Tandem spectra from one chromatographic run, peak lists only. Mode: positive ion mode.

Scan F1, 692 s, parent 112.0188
'97.010': 100
'106.016': 69
'98.007': 31
'89.001': 30
'88.004': 29
'107.013': 27
'110.018': 20
'99.004': 10
'99.995': 10
'101.009': 10

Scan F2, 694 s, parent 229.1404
'229.139': 100
'211.127': 12
'160.968': 6
'185.098': 5
'90.977': 4
'198.082': 4
'208.973': 4
'125.069': 4
'160.091': 4
'212.120': 3

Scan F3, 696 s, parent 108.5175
'97.009': 100
'98.014': 78
'99.866': 75
'96.009': 72
'90.914': 33

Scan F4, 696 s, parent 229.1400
'229.140': 100
'184.889': 9
'97.880': 8
'148.083': 8
'133.101': 7
'189.110': 6
'163.960': 5
'120.068': 5
'145.957': 5
'227.127': 5

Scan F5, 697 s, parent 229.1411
'229.140': 100
'184.883': 8
'149.071': 6
'211.132': 6
'121.973': 6
'162.908': 6
'119.976': 5
'213.128': 5
'108.044': 5
'120.968': 5

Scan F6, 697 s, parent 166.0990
'166.098': 100
'124.087': 27
'125.089': 24
'126.066': 9
'149.072': 7
'109.002': 7
'136.093': 7
'115.965': 6
'108.040': 6
'107.060': 6

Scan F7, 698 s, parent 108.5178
'97.010': 100
'98.008': 29
'98.944': 21

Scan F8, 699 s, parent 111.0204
'106.014': 100
'97.009': 95
'88.006': 69
'109.018': 53
'100.012': 33
'98.007': 29
'111.019': 22
'108.110': 16
'99.003': 16
'108.940': 14

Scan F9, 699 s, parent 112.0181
'97.010': 100
'106.015': 71
'88.005': 54
'107.017': 38
'98.008': 34
'88.993': 26
'83.013': 18
'100.008': 17
'98.135': 16
'110.017': 16

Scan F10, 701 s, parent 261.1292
'261.131': 100
'90.982': 19
'220.139': 16
'256.892': 12
'181.132': 12
'132.991': 10
'215.892': 9
'239.998': 9
'80.946': 9
'242.064': 8

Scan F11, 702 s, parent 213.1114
'213.110': 100
'142.048': 11
'170.185': 10
'130.082': 10
'145.043': 9
'188.926': 9
'172.070': 5

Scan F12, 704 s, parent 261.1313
'261.130': 100
'239.188': 16
'217.034': 11
'189.088': 9
'219.130': 8
'221.965': 7
'245.063': 5

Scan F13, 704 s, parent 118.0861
'118.087': 100
'117.962': 23
'116.972': 23
'118.005': 7

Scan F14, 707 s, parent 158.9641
'90.977': 100
'80.025': 12
'118.044': 8
'146.961': 8
'132.970': 8
'135.970': 8
'108.986': 4

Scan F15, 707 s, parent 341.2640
'341.265': 100
'136.070': 17
'263.095': 14
'284.954': 10
'218.196': 10
'239.099': 10
'339.258': 10
'300.970': 10
'281.158': 9
'323.259': 9

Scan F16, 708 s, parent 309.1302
'309.128': 100
'274.098': 44
'307.193': 23
'167.937': 19
'272.081': 16
'242.847': 13
'287.984': 12
'96.047': 11
'256.081': 11
'157.076': 11

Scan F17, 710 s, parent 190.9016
'125.066': 100
'148.082': 95
'174.105': 95
'135.091': 87
'107.969': 79
'164.110': 66
'173.068': 66
'107.059': 58
'167.944': 55
'96.027': 50

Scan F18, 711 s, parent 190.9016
'165.103': 100
'100.074': 66
'125.069': 61
'133.071': 61
'167.967': 61
'87.976': 59
'147.015': 56
'149.080': 49
'149.067': 46
'185.975': 44

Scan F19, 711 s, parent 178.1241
'178.123': 100
'132.070': 9
'137.104': 9
'152.087': 9
'162.082': 8
'116.962': 4

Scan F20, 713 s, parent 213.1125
'213.110': 100
'170.096': 25
'130.991': 18
'129.045': 12
'126.090': 10
'174.115': 10
'195.135': 10
'149.048': 10
'169.075': 10
'185.098': 8

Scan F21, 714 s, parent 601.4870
'601.485': 100
'213.007': 15
'197.013': 12
'228.999': 11
'198.993': 8
'247.013': 6
'214.986': 6
'194.996': 6
'180.980': 5
'267.090': 5

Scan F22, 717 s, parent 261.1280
'261.131': 100
'170.997': 16
'227.060': 12
'198.954': 11
'237.967': 11
'204.128': 10
'228.063': 10
'216.064': 9
'180.945': 9
'206.119': 9

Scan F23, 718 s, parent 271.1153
'271.112': 100
'269.113': 15
'225.236': 12
'190.118': 12
'173.102': 9
'174.086': 9
'202.904': 8

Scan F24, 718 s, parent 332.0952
'332.094': 100
'314.084': 35
'265.184': 18
'240.261': 15
'271.987': 15
'330.230': 14
'227.209': 13
'265.889': 12
'205.069': 11
'306.921': 10

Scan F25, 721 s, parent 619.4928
'619.491': 100
'409.290': 16
'617.483': 11
'228.999': 9
'617.428': 9
'601.480': 9
'266.261': 8
'616.580': 8
'197.010': 8
'198.004': 7

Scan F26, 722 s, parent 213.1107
'213.109': 100
'130.090': 60
'172.199': 26
'173.093': 20
'131.089': 15
'169.958': 12

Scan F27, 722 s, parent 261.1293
'261.133': 100
'90.976': 18
'218.136': 12
'220.173': 11
'205.097': 9
'220.866': 8
'180.943': 7
'148.142': 7
'210.880': 5
'243.137': 4

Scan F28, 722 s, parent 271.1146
'271.114': 100
'244.132': 16
'230.141': 15
'139.112': 13
'208.065': 12
'214.212': 10
'174.143': 9
'177.016': 9
'184.885': 9
'202.129': 9

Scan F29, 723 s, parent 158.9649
'90.978': 100
'124.035': 18
'117.065': 11
'141.106': 10
'80.024': 8
'94.938': 8
'135.973': 7
'81.017': 7
'117.959': 7

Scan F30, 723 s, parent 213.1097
'144.103': 100
'154.064': 100
'145.041': 94
'89.061': 88
'174.102': 88
'157.077': 76
'133.090': 64
'82.067': 55
'172.083': 55
'184.165': 49

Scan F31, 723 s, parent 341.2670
'341.264': 100
'338.918': 12
'301.084': 9
'339.153': 9
'273.026': 8
'80.947': 7
'123.118': 7
'339.184': 6
'190.891': 6
'237.148': 6

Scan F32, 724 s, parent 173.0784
'173.081': 100
'113.035': 8
'130.059': 7
'90.976': 7
'91.054': 7

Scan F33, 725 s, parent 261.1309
'261.131': 100
'111.116': 14
'239.095': 9
'116.963': 8
'214.126': 8
'139.073': 8
'203.005': 8
'199.061': 7
'224.052': 7
'154.974': 7

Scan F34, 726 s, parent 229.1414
'229.139': 100
'190.092': 5
'119.976': 4
'204.992': 4
'165.965': 3
'186.979': 3
'206.993': 3
'211.119': 3
'111.115': 3
'144.002': 3

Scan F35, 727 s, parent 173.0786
'173.078': 100
'130.059': 16
'113.096': 6

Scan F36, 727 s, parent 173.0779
'173.078': 100
'130.060': 22

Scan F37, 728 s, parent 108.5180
'97.011': 100
'94.051': 84
'98.951': 84
'80.941': 62

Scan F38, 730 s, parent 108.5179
'106.007': 100
'100.014': 78

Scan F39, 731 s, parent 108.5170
'87.060': 100
'80.929': 91

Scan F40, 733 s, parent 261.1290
'261.133': 100
'220.147': 15
'118.082': 11
'116.973': 8
'199.032': 8
'247.909': 7
'111.118': 7
'130.060': 7
'220.172': 7
'248.904': 6

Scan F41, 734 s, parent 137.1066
'137.105': 100
'79.021': 41
'117.963': 8
'119.035': 6
'96.043': 6

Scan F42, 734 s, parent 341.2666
'341.265': 100
'339.345': 16
'197.048': 15
'325.275': 14
'339.114': 14
'189.114': 9
'301.116': 9
'184.890': 8
'258.994': 8
'200.093': 8

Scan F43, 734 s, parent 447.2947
'447.291': 100
'445.282': 24
'359.034': 16
'445.741': 13
'248.922': 12
'252.226': 12
'127.077': 9
'194.033': 9
'315.087': 9
'445.317': 9

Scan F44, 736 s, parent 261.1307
'261.130': 100
'227.054': 33
'119.086': 12
'129.129': 11
'151.070': 11
'233.901': 10
'239.887': 9
'220.108': 8
'194.923': 8
'90.978': 7

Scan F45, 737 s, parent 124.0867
'124.087': 100
'83.059': 1

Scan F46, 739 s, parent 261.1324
'261.131': 100
'256.932': 17
'162.205': 15
'169.959': 12
'202.109': 12
'137.058': 11
'162.985': 10
'190.100': 9
'245.114': 9
'245.068': 8

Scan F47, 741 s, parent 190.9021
'125.069': 100
'152.068': 70
'107.060': 46
'87.979': 42
'150.099': 38
'149.070': 34

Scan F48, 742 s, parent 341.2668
'341.266': 100
'163.076': 12
'339.257': 11
'339.216': 10
'160.920': 9
'322.189': 9
'181.972': 7
'200.981': 7
'295.118': 7
'299.177': 6

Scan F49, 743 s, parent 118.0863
'118.086': 100
'117.959': 12
'118.065': 11
'117.978': 11
'117.019': 10
'118.111': 8

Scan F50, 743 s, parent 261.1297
'261.130': 100
'194.007': 15
'108.075': 14
'190.104': 11
'216.136': 11
'218.109': 11
'158.180': 11
'93.076': 10
'115.967': 10
'202.044': 10

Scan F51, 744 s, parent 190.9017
'149.940': 100
'125.071': 93
'105.987': 64
'172.084': 64
'146.099': 61
'148.085': 59
'123.969': 57
'167.959': 50
'149.070': 48
'175.092': 45

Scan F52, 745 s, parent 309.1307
'309.130': 100
'265.258': 19
'167.040': 18
'307.157': 18
'252.109': 14
'151.036': 13
'260.161': 12
'103.039': 11
'80.948': 11
'121.029': 11

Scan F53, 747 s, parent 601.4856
'601.486': 100
'197.012': 14
'229.000': 13
'213.007': 13
'247.011': 7
'194.998': 7
'179.000': 6
'214.986': 6
'198.990': 5
'267.090': 5

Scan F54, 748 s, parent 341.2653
'341.266': 100
'339.241': 19
'95.019': 15
'295.227': 12
'299.064': 10
'163.072': 9
'147.077': 9
'178.076': 9
'215.038': 8
'299.121': 8

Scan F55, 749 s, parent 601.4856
'601.486': 100
'197.009': 15
'213.006': 14
'229.000': 13
'194.997': 9
'214.986': 8
'267.088': 6
'281.105': 6
'198.990': 5
'214.007': 5

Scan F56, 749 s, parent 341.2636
'339.248': 100
'77.006': 48
'300.123': 45
'339.342': 42
'163.049': 35
'205.066': 34
'321.173': 31
'339.195': 30
'148.088': 23

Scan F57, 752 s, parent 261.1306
'261.130': 100
'221.970': 13
'238.005': 10
'199.064': 9
'150.077': 8
'228.894': 8
'149.111': 6
'227.059': 6
'248.895': 6
'119.088': 6

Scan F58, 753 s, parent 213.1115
'213.110': 100
'115.891': 12
'172.082': 11
'129.066': 9
'153.070': 8
'160.083': 8
'112.076': 6
'176.087': 6
'131.026': 6
'173.092': 5

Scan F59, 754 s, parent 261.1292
'261.131': 100
'129.128': 14
'228.797': 7
'239.994': 7
'198.952': 6
'217.117': 6
'207.124': 6
'210.881': 6
'230.865': 5
'221.970': 5

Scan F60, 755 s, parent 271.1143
'208.915': 100
'190.907': 63
'134.069': 60
'269.262': 60
'82.000': 55
'269.180': 53
'139.118': 50
'184.883': 40
'129.089': 38
'225.113': 35

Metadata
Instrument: maXis
Run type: blank
Title: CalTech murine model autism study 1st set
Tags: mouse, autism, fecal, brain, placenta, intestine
